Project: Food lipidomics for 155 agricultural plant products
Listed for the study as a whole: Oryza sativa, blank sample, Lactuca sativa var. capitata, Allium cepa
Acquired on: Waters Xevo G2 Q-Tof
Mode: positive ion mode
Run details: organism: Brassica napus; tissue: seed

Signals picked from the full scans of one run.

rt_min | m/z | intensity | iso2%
12.82 | 199.0026 | 3.7e2 | -
12.82 | 135.1033 | 3.3e2 | -
12.82 | 193.1448 | 7.8e2 | -
12.82 | 293.1921 | 4.5e2 | -
12.83 | 129.1031 | 1.6e3 | -
12.83 | 111.0924 | 4.7e2 | -
12.83 | 198.1609 | 4.5e2 | -
12.83 | 427.3820 | 4.4e2 | -
12.83 | 199.1726 | 3.4e2 | -
12.83 | 149.0253 | 7.0e2 | -
12.83 | 102.0928 | 4.4e2 | -
12.84 | 207.1615 | 4.7e2 | -
12.84 | 441.2945 | 4.1e2 | -
12.84 | 228.1964 | 1.3e3 | -
12.84 | 195.1191 | 5.8e2 | -
12.85 | 195.1279 | 7.1e2 | -
12.86 | 171.1484 | 1.8e3 | -
12.86 | 139.0517 | 3.7e2 | -
12.88 | 142.1233 | 4.9e2 | -
12.89 | 102.0905 | 3.8e2 | -
12.90 | 125.9357 | 5.1e2 | -
12.90 | 186.0437 | 4.1e2 | -
12.90 | 195.1286 | 3.9e2 | -
12.90 | 279.1581 | 3.5e2 | -
12.90 | 199.1676 | 5.8e2 | -
12.91 | 139.0447 | 4.6e2 | -
12.92 | 541.8820 | 4.0e2 | -
12.92 | 228.1957 | 1.3e3 | -
12.92 | 149.0246 | 4.0e2 | -
12.93 | 103.9543 | 5.8e2 | -
12.93 | 166.9610 | 4.2e2 | -
12.93 | 164.9585 | 3.7e2 | -
12.93 | 237.1680 | 3.4e2 | -
12.93 | 251.1854 | 1.5e3 | -
12.93 | 234.0561 | 1.1e3 | -
12.93 | 215.0256 | 9.4e2 | -
12.93 | 484.8372 | 3.4e2 | -
12.93 | 121.1251 | 8.8e2 | -
12.94 | 525.8466 | 4.8e2 | -
12.94 | 198.1592 | 3.2e2 | -
